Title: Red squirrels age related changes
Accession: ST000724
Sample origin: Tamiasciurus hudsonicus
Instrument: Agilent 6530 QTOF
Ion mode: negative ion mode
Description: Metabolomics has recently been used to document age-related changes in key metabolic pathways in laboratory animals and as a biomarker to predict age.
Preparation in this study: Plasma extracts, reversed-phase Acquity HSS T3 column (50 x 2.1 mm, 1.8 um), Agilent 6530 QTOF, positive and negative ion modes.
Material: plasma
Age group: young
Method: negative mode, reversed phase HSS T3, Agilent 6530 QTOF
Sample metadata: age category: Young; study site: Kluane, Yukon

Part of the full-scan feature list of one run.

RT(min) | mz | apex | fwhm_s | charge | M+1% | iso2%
25.90 | 255.233 | 1.3e3 | 24 | - | - | -
25.90 | 864.603 | 1.2e3 | 6 | - | - | -
25.90 | 898.583 | 9.7e2 | 12 | - | - | -
25.91 | 138.894 | 2.4e3 | 40 | - | - | -
25.91 | 883.541 | 1.2e3 | 3 | - | - | -
25.91 | 376.923 | 1.1e3 | 8 | - | - | -
25.92 | 776.559 | 4.3e3 | 5 | 1 | 46 | -
25.92 | 568.344 | 4.0e3 | 5 | 1 | 51 | -
25.92 | 348.951 | 1.6e3 | 8 | - | - | -
25.92 | 283.264 | 1.2e3 | 30 | - | - | -
25.92 | 174.881 | 1.1e3 | 12 | - | - | -
25.92 | 533.290 | 1.0e3 | 5 | - | - | -
25.92 | 431.367 | 1.7e3 | 4 | 1 | 23 | 32
25.92 | 558.315 | 1.3e3 | 5 | - | - | -
25.92 | 582.324 | 9.8e2 | 5 | - | - | -
25.93 | 543.321 | 1.2e3 | 4 | 1 | 41 | -
25.93 | 524.314 | 1.1e3 | 6 | - | - | -
25.94 | 861.570 | 1.7e3 | 5 | - | - | -
25.94 | 807.613 | 1.5e3 | 7 | 1 | 61 | -
25.95 | 627.476 | 1.5e3 | 5 | 1 | 41 | 45
25.95 | 894.620 | 1.3e3 | 7 | - | - | -
25.95 | 886.607 | 1.1e3 | 3 | - | - | -
25.96 | 690.580 | 1.0e3 | 12 | - | - | -
25.97 | 752.561 | 3.6e3 | 6 | 1 | 51 | -
25.97 | 870.622 | 2.1e3 | 15 | 1 | 74 | -
25.97 | 155.866 | 2.2e3 | 73 | - | - | -
25.97 | 162.839 | 1.3e3 | 16 | - | - | -
25.98 | 820.576 | 1.3e3 | 12 | - | - | -
26.00 | 770.569 | 1.8e3 | 14 | 1 | 46 | 19
26.01 | 686.585 | 2.0e3 | 5 | 1 | 43 | -
26.01 | 201.888 | 1.6e3 | 54 | - | - | -
26.02 | 872.596 | 3.8e3 | 7 | 1 | 56 | 53
26.02 | 696.615 | 1.3e3 | 4 | 1 | 42 | -
26.02 | 950.611 | 5.0e3 | 6 | 1 | 56 | 22
26.02 | 782.562 | 1.6e3 | 6 | 1 | 65 | -
26.03 | 968.568 | 2.1e3 | 7 | 1 | 61 | 28
26.03 | 160.842 | 1.1e3 | 23 | - | - | -
26.03 | 148.926 | 1.0e3 | 3 | - | - | -
26.04 | 940.582 | 1.9e3 | 6 | 1 | 57 | 61
26.04 | 197.808 | 1.6e3 | 24 | - | - | -
26.04 | 184.907 | 1.3e3 | 6 | - | - | -
26.04 | 794.565 | 1.1e3 | 7 | 1 | 60 | -
26.04 | 875.595 | 1.1e3 | 9 | - | - | -
26.05 | 203.884 | 9.8e2 | 15 | - | - | -
26.06 | 833.519 | 1.4e3 | 19 | - | - | -
26.06 | 833.607 | 1.4e3 | 8 | - | - | -
26.06 | 195.813 | 1.3e3 | 9 | - | - | -
26.06 | 159.978 | 1.2e3 | 9 | - | - | -
26.07 | 344.093 | 1.0e3 | 22 | - | - | -
26.08 | 843.651 | 1.6e3 | 8 | - | - | -
26.09 | 207.923 | 3.3e3 | 32 | - | - | -
26.09 | 348.948 | 1.9e3 | 7 | - | - | -
26.09 | 928.609 | 1.5e3 | 12 | - | - | -
26.09 | 851.601 | 1.3e3 | 14 | - | - | -
26.09 | 193.943 | 1.1e3 | 24 | - | - | -
26.09 | 677.491 | 1.1e3 | 7 | 1 | 47 | 44
26.09 | 338.906 | 1.1e3 | 9 | - | - | -
26.10 | 209.920 | 1.3e3 | 25 | - | - | -
26.10 | 988.574 | 1.1e3 | 15 | 1 | 59 | -
26.11 | 848.596 | 5.5e3 | 14 | 1 | 51 | 50
26.11 | 994.596 | 3.0e3 | 14 | 1 | 58 | -
26.11 | 916.584 | 3.0e3 | 14 | 1 | 45 | 42
26.11 | 428.187 | 1.5e3 | 26 | - | - | -
26.11 | 861.588 | 1.5e3 | 12 | - | - | -
26.12 | 944.570 | 2.0e3 | 14 | 1 | 75 | -
26.12 | 221.903 | 1.6e3 | 29 | - | - | -
26.12 | 338.912 | 1.2e3 | 14 | - | - | -
26.12 | 866.627 | 1.1e3 | 6 | 1 | 52 | -
26.12 | 984.569 | 1.6e3 | 14 | 1 | 56 | -
26.12 | 914.601 | 1.6e3 | 8 | 1 | 57 | -
26.12 | 182.899 | 1.6e3 | 24 | - | - | -
26.12 | 847.613 | 1.5e3 | 9 | - | - | -
26.12 | 930.556 | 1.0e3 | 15 | - | - | -
26.13 | 660.570 | 2.5e3 | 6 | 1 | 45 | 41
26.13 | 670.601 | 1.5e3 | 6 | 1 | 46 | -
26.13 | 818.630 | 1.1e3 | 9 | 1 | 73 | -
26.14 | 756.548 | 5.1e3 | 6 | 1 | 51 | 21
26.14 | 270.857 | 1.0e3 | 3 | - | - | -
26.15 | 778.576 | 2.4e3 | 7 | 1 | 61 | 23
26.16 | 101.024 | 2.5e3 | 37 | - | - | -
26.16 | 348.948 | 1.4e3 | 7 | - | - | -
26.18 | 842.628 | 1.7e3 | 8 | - | - | -
26.20 | 754.576 | 3.3e3 | 7 | 1 | 56 | -
26.20 | 102.940 | 3.2e3 | 11 | - | - | -
26.20 | 663.521 | 1.7e3 | 4 | 1 | 42 | -
26.20 | 192.829 | 9.6e2 | 18 | - | - | -
26.21 | 822.570 | 1.2e3 | 11 | 1 | 48 | 36
26.22 | 653.492 | 5.5e3 | 6 | 1 | 46 | 42
26.22 | 854.598 | 1.0e3 | 17 | 1 | 59 | -
26.23 | 130.878 | 1.1e3 | 55 | - | - | -
26.24 | 843.648 | 2.2e3 | 9 | 1 | 75 | 29
26.24 | 860.574 | 1.7e3 | 3 | - | - | -
26.25 | 303.899 | 1.9e3 | 21 | 1 | 33 | -
26.25 | 402.854 | 1.2e3 | 20 | - | - | -
26.25 | 816.613 | 1.1e3 | 9 | 1 | 72 | -
26.26 | 182.900 | 1.6e3 | 42 | - | - | -
26.26 | 784.547 | 1.0e3 | 6 | 1 | 62 | -
26.27 | 728.560 | 4.1e3 | 6 | 1 | 46 | 16
26.27 | 885.560 | 1.3e3 | 13 | - | - | -
26.28 | 289.918 | 2.0e3 | 60 | - | - | -
26.28 | 796.551 | 1.2e3 | 6 | 1 | 56 | -
26.29 | 846.622 | 3.8e3 | 9 | 1 | 58 | -
26.29 | 278.875 | 1.5e3 | 60 | - | - | -
26.29 | 174.881 | 1.5e3 | 12 | - | - | -
26.29 | 448.893 | 1.4e3 | 33 | - | - | -
26.29 | 270.849 | 1.0e3 | 15 | - | - | -
26.32 | 115.921 | 3.4e3 | 80 | - | - | -
26.32 | 884.614 | 1.4e3 | 18 | - | - | -
26.32 | 848.614 | 1.3e3 | 8 | - | - | -
26.32 | 384.934 | 1.0e3 | 116 | - | - | -
26.34 | 854.605 | 1.0e3 | 8 | - | - | -
26.34 | 886.567 | 9.9e2 | 22 | - | - | -
26.36 | 859.537 | 4.0e3 | 59 | 1 | 52 | -
26.36 | 889.574 | 1.1e3 | 25 | - | - | -
26.37 | 833.523 | 1.9e3 | 15 | - | - | -
26.37 | 249.844 | 1.5e3 | 14 | - | - | -
26.38 | 230.872 | 2.4e3 | 14 | - | - | -
26.38 | 149.918 | 1.0e3 | 37 | - | - | -
26.40 | 883.537 | 1.4e3 | 55 | - | - | -
26.40 | 199.851 | 1.2e3 | 16 | - | - | -
26.40 | 174.879 | 1.1e3 | 7 | - | - | -
26.41 | 754.572 | 9.8e2 | 6 | 1 | 55 | -
26.45 | 812.572 | 1.3e3 | 7 | 1 | 66 | -
26.46 | 193.943 | 9.8e2 | 20 | - | - | -
26.47 | 818.629 | 2.3e3 | 8 | 1 | 56 | 25
26.47 | 886.605 | 9.8e2 | 9 | - | - | -
26.47 | 784.575 | 1.8e3 | 5 | 1 | 49 | -
26.47 | 688.602 | 1.1e3 | 4 | 1 | 35 | 38
26.48 | 889.613 | 2.9e3 | 7 | 1 | 55 | 49
26.48 | 967.635 | 2.9e3 | 8 | 1 | 57 | 21
26.49 | 821.631 | 5.4e3 | 8 | 1 | 57 | 51
26.49 | 917.605 | 2.7e3 | 8 | 1 | 63 | 27
26.49 | 957.603 | 1.7e3 | 8 | 1 | 69 | -
26.50 | 730.575 | 3.9e3 | 6 | 1 | 47 | -
26.50 | 348.952 | 1.7e3 | 19 | - | - | -
26.50 | 961.614 | 1.1e3 | 7 | 1 | 51 | -
26.50 | 985.593 | 1.1e3 | 4 | 1 | 61 | -
26.50 | 338.906 | 1.1e3 | 15 | - | - | -
26.50 | 171.945 | 1.0e3 | 8 | - | - | -
26.51 | 780.581 | 1.2e3 | 5 | 1 | 61 | -
26.51 | 798.563 | 1.1e3 | 9 | 1 | 56 | -
26.52 | 172.870 | 1.2e3 | 52 | - | - | -
26.52 | 583.280 | 1.2e3 | 76 | - | - | -
26.55 | 164.925 | 1.9e3 | 8 | - | - | -
26.56 | 778.575 | 1.2e3 | 5 | 1 | 47 | -
26.56 | 800.563 | 9.9e2 | 12 | 1 | 58 | -
26.57 | 101.025 | 2.7e3 | 8 | - | - | -
26.57 | 884.629 | 1.9e3 | 11 | - | - | -
26.57 | 750.537 | 1.2e3 | 6 | 1 | 67 | -
26.58 | 159.949 | 2.1e3 | 5 | - | - | -
26.58 | 903.609 | 1.2e3 | 7 | - | - | -
26.59 | 448.894 | 1.1e3 | 22 | 1 | 46 | -
26.59 | 889.587 | 1.0e3 | 10 | - | - | -
26.61 | 834.623 | 5.4e3 | 8 | 1 | 52 | 17
26.61 | 902.610 | 1.6e3 | 8 | - | - | -
26.61 | 120.909 | 1.0e3 | 14 | - | - | -
26.62 | 173.958 | 3.9e3 | 13 | - | - | -
26.62 | 824.601 | 1.3e3 | 9 | - | - | -
26.62 | 925.662 | 4.6e3 | 8 | 1 | 65 | -
26.62 | 847.645 | 3.9e3 | 7 | 1 | 61 | 51
26.62 | 159.946 | 1.8e3 | 6 | - | - | -
26.62 | 943.622 | 1.7e3 | 8 | 1 | 75 | -
26.62 | 983.619 | 1.2e3 | 7 | - | - | -
26.63 | 630.560 | 3.8e3 | 5 | 1 | 45 | 39
26.63 | 640.590 | 1.7e3 | 5 | 1 | 42 | -
26.64 | 726.535 | 4.8e3 | 6 | 1 | 59 | 20
26.64 | 993.651 | 2.2e3 | 7 | 1 | 72 | -
26.64 | 915.633 | 1.9e3 | 8 | 1 | 62 | -
26.65 | 896.641 | 1.2e3 | 7 | 1 | 54 | -
26.65 | 927.667 | 1.0e3 | 9 | - | - | -
26.66 | 138.895 | 2.0e3 | 52 | - | - | -
26.66 | 159.948 | 1.7e3 | 10 | - | - | -
26.67 | 174.878 | 1.1e3 | 13 | - | - | -
26.68 | 173.929 | 5.2e3 | 14 | - | - | -
26.68 | 971.658 | 1.4e3 | 5 | - | - | -
26.69 | 832.647 | 1.3e3 | 10 | 1 | 68 | -
26.69 | 402.854 | 1.1e3 | 26 | - | - | -
26.71 | 674.587 | 5.2e3 | 7 | 1 | 57 | 38
26.71 | 972.661 | 1.0e3 | 6 | - | - | -
26.72 | 684.615 | 2.8e3 | 7 | 1 | 46 | -
26.72 | 872.629 | 1.6e3 | 7 | 1 | 50 | -
26.72 | 776.549 | 1.4e3 | 7 | 1 | 51 | -
26.74 | 768.563 | 1.2e3 | 8 | 1 | 59 | -
26.74 | 174.882 | 1.2e3 | 9 | - | - | -
26.76 | 270.851 | 9.7e2 | 40 | - | - | -
26.77 | 102.939 | 3.4e3 | 7 | - | - | -
26.77 | 191.861 | 1.1e3 | 30 | - | - | -
26.78 | 284.878 | 1.8e3 | 14 | - | - | -
26.80 | 162.840 | 1.2e3 | 9 | - | - | -
26.82 | 928.622 | 1.3e3 | 16 | - | - | -
26.82 | 862.616 | 9.7e2 | 4 | - | - | -
26.82 | 642.560 | 2.1e3 | 7 | 1 | 40 | -
26.82 | 188.903 | 1.5e3 | 50 | - | - | -
26.82 | 884.628 | 1.4e3 | 7 | - | - | -
26.82 | 652.588 | 9.7e2 | 8 | - | - | -
26.84 | 164.924 | 1.9e3 | 10 | - | - | -
26.85 | 738.536 | 3.1e3 | 8 | 1 | 62 | 25
26.85 | 850.615 | 1.2e3 | 14 | - | - | -
26.86 | 231.932 | 1.4e3 | 6 | - | - | -
26.86 | 780.593 | 1.2e3 | 7 | 1 | 56 | -
